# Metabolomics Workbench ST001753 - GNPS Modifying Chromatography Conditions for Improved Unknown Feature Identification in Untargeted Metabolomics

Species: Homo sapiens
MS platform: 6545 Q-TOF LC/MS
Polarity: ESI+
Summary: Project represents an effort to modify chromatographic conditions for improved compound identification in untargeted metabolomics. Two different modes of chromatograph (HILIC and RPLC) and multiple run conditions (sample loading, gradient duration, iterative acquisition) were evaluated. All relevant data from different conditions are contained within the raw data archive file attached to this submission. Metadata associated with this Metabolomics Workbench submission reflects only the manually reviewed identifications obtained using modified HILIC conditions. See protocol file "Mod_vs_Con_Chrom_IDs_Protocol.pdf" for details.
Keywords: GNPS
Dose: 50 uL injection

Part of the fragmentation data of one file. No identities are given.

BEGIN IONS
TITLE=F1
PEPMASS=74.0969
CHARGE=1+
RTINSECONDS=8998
44.0500 317
45.0577 78
46.0656 999
74.0967 204
END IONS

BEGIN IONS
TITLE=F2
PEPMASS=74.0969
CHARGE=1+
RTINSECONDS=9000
44.0500 247
45.0579 52
46.0657 999
74.0967 136
END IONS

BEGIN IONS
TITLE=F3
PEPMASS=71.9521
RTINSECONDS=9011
42.0331 61
43.9531 41
44.0498 993
46.0651 45
55.9348 106
55.9575 111
71.9518 999
END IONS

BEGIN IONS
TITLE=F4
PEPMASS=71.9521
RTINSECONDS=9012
42.0342 28
44.0499 673
55.9575 188
71.9515 999
END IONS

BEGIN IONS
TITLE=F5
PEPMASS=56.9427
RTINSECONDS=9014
41.0385 58
42.0103 113
56.9409 999
END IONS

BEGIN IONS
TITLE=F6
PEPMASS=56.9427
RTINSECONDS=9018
54.9381 49
56.9419 999
END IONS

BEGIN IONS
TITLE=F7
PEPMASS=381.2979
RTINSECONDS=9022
58.9602 115
90.9773 131
120.0923 120
172.8637 81
204.8907 87
235.0997 103
291.9246 53
309.2469 58
376.0875 60
381.2957 999
END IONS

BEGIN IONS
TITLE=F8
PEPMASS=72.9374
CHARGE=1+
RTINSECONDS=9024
41.0386 81
43.0184 47
44.0128 36
44.0500 76
45.0343 118
55.9346 833
72.9373 999
END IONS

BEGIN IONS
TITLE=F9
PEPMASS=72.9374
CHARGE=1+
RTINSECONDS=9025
41.0384 58
43.0179 111
44.0497 53
45.0340 43
55.9347 999
72.9371 931
END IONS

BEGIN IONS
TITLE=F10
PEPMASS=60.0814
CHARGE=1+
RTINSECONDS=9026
42.0344 50
43.0180 78
43.0281 41
43.0381 45
44.0499 999
45.0577 227
60.0814 147
END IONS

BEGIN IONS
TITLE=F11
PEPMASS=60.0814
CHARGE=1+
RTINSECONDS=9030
43.0179 59
44.0132 46
44.0500 999
45.0578 434
60.0812 334
END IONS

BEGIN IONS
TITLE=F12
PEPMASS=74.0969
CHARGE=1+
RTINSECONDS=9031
44.0501 392
45.0576 41
46.0657 999
74.0973 201
END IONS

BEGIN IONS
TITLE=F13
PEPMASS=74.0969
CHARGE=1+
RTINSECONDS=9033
44.0501 289
46.0655 999
74.0966 180
END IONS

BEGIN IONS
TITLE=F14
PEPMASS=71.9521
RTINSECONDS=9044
42.0352 45
44.0503 559
55.9571 82
57.0557 50
71.9519 999
END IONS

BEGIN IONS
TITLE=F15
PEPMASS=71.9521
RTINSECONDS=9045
42.0346 40
44.0501 962
55.0542 57
55.9350 147
55.9573 102
56.0495 90
71.9518 999
END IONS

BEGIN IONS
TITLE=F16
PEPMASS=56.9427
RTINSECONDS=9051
43.0299 27
56.9416 999
END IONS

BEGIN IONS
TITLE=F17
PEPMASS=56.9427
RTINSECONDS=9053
41.0381 38
54.9375 55
56.9424 999
END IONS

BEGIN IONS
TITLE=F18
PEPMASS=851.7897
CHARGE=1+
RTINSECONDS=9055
551.5031 257
552.5048 480
553.5104 56
577.5178 512
578.5223 999
579.5269 88
851.7873 218
END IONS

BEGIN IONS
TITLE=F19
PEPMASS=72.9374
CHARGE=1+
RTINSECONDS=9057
41.0394 58
43.0175 44
44.0494 117
55.9348 983
72.9370 999
END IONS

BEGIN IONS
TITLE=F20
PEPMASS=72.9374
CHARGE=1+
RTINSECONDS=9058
44.0499 47
45.0341 211
55.9346 616
72.9372 999
END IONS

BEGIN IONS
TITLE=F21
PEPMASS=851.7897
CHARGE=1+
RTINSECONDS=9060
551.5021 251
552.5063 482
577.5182 419
578.5214 999
579.5226 62
851.7867 263
END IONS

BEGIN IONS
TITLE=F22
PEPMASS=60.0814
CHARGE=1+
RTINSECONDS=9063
43.0179 52
43.0377 59
44.0501 999
45.0578 227
60.0813 282
END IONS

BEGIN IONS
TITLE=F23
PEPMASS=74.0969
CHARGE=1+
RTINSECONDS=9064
44.0498 239
45.0576 93
46.0655 999
74.0967 199
END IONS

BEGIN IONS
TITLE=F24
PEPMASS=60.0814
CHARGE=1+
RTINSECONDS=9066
44.0501 999
45.0577 211
60.0811 147
END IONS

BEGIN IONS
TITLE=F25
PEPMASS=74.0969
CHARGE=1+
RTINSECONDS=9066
44.0501 305
45.0580 102
46.0656 999
74.0967 186
END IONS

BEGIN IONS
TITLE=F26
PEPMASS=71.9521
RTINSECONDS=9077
42.0352 59
43.0557 32
44.0497 660
45.0336 52
55.9347 75
55.9568 54
56.0512 62
57.0569 106
70.0669 37
71.9521 999
END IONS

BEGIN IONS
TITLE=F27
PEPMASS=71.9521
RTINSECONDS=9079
40.1011 33
42.0343 118
43.9516 31
44.0502 694
55.9576 88
56.0494 85
71.9519 999
END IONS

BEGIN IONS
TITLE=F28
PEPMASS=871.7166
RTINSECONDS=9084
75.1005 11
226.9548 8
662.3490 14
695.1978 9
743.6405 9
753.2058 8
767.6354 13
803.6815 7
834.7081 22
871.7166 999
END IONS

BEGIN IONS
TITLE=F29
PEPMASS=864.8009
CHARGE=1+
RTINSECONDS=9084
149.1304 73
565.5244 16
577.5140 61
590.5181 27
592.4960 18
599.7291 17
603.5358 18
778.7410 32
833.3777 16
864.7993 999
END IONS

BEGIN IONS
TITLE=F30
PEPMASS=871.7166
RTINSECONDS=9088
135.1143 9
402.1288 9
537.5322 6
575.4929 7
607.6872 7
615.4809 14
660.2839 7
714.6964 7
827.7663 6
871.7151 999
END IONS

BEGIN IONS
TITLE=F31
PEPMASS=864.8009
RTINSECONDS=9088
46.0642 87
113.1349 32
125.0605 65
153.0394 17
431.8509 24
551.4951 21
577.5156 84
608.5668 19
787.9143 15
864.8013 999
END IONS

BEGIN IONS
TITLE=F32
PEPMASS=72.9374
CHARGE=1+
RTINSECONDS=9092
44.0501 102
45.0342 141
45.0533 57
55.0195 51
55.9346 998
72.9371 999
END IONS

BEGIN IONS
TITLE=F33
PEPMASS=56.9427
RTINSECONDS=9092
41.0380 94
56.9425 999
END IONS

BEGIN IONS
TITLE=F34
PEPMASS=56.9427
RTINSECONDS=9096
41.0376 60
56.9427 999
END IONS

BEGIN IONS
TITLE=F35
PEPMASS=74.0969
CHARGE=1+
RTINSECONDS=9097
44.0503 320
45.0579 76
46.0657 999
74.0965 286
END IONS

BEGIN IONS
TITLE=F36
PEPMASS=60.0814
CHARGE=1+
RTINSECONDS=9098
44.0500 999
45.0577 230
60.0811 122
END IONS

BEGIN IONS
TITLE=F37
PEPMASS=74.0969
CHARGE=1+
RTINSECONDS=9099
44.0501 257
45.0577 58
46.0655 999
74.0968 256
END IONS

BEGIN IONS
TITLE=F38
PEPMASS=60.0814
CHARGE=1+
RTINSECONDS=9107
44.0502 999
45.0579 301
60.0815 208
END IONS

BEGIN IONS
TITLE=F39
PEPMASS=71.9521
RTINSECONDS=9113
42.0342 126
44.0501 825
55.9343 126
55.9572 137
71.9515 999
END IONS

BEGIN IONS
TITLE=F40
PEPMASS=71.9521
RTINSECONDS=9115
41.0395 95
41.9607 45
42.0339 165
44.0502 999
55.9345 76
55.9571 133
57.0563 72
71.9518 886
END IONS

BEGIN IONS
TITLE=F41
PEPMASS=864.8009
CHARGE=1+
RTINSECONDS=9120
265.2525 37
481.3389 14
577.5190 35
578.3388 22
578.5229 16
591.1750 17
591.4893 30
778.6382 18
816.8141 15
864.7969 999
END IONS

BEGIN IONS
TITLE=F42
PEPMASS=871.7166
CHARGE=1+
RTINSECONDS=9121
90.9749 8
323.1038 10
442.0806 12
508.4464 12
563.8695 10
577.5077 7
615.5259 7
699.7952 18
811.4359 9
871.7170 999
END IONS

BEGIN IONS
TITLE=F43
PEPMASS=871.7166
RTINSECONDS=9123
210.0587 8
263.2325 5
321.2282 5
322.2848 12
523.4700 8
551.4995 5
621.5887 6
745.5514 12
871.7150 999
END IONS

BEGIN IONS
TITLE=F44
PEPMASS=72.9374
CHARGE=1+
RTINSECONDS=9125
41.0388 48
42.0344 70
43.0185 134
44.0494 51
44.9984 47
45.0341 192
55.9347 999
72.9371 909
END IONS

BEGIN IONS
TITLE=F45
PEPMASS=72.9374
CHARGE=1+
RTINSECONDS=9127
41.0390 31
43.0178 66
44.0506 49
45.0337 174
55.9347 690
72.9370 999
END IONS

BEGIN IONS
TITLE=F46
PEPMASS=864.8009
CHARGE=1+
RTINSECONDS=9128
157.0860 63
549.5085 39
577.5168 84
591.4875 48
591.5291 42
654.7537 28
712.8036 30
767.5839 60
828.9676 37
864.7975 999
END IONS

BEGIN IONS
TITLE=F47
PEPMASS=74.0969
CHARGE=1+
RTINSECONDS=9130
44.0500 252
45.0579 41
46.0656 999
74.0968 184
END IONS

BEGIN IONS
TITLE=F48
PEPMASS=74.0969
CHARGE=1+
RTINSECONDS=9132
44.0502 300
46.0656 999
74.0967 197
END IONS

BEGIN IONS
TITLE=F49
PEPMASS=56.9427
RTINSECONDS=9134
55.9346 999
55.9623 16
56.0500 202
56.9423 233
56.9652 79
57.2393 11
END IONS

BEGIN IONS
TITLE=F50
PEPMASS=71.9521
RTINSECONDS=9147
42.0347 142
44.0500 944
53.9655 70
55.9343 156
55.9575 72
71.9515 999
END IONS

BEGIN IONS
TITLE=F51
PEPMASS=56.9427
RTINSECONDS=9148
55.9345 999
56.0499 105
56.9427 291
56.9647 78
END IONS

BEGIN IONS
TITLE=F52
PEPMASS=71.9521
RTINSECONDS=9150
42.0344 190
43.9532 49
44.0500 999
55.9354 59
55.9573 215
70.0646 58
71.9520 930
END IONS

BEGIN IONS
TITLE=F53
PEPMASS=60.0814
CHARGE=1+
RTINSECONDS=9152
43.0181 47
44.0500 999
45.0578 183
60.0811 282
END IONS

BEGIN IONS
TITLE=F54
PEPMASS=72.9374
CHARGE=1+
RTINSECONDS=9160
41.0384 47
43.0184 66
44.0503 78
45.0342 347
55.9347 997
72.9370 999
END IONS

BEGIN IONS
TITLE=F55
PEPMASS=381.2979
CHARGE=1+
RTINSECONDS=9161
73.0388 79
73.0647 83
97.1006 81
116.1415 186
146.9875 100
185.8891 93
276.7967 93
305.1173 103
339.1826 131
381.2974 999
END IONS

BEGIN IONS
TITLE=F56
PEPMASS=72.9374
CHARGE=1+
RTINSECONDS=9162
42.0338 53
44.0497 80
45.0339 173
55.9345 973
72.9372 999
END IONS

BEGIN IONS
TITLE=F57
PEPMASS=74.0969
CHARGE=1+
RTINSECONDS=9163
44.0500 252
45.0579 71
46.0656 999
74.0965 236
END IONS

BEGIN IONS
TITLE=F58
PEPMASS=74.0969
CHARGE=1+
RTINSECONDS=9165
44.0500 293
45.0574 41
46.0655 999
74.0962 210
END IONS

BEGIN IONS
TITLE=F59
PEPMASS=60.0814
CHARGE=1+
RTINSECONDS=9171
44.0502 999
45.0578 104
60.0816 177
END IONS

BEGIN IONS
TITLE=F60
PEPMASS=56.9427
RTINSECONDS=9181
41.0264 21
42.0332 95
56.9425 999
END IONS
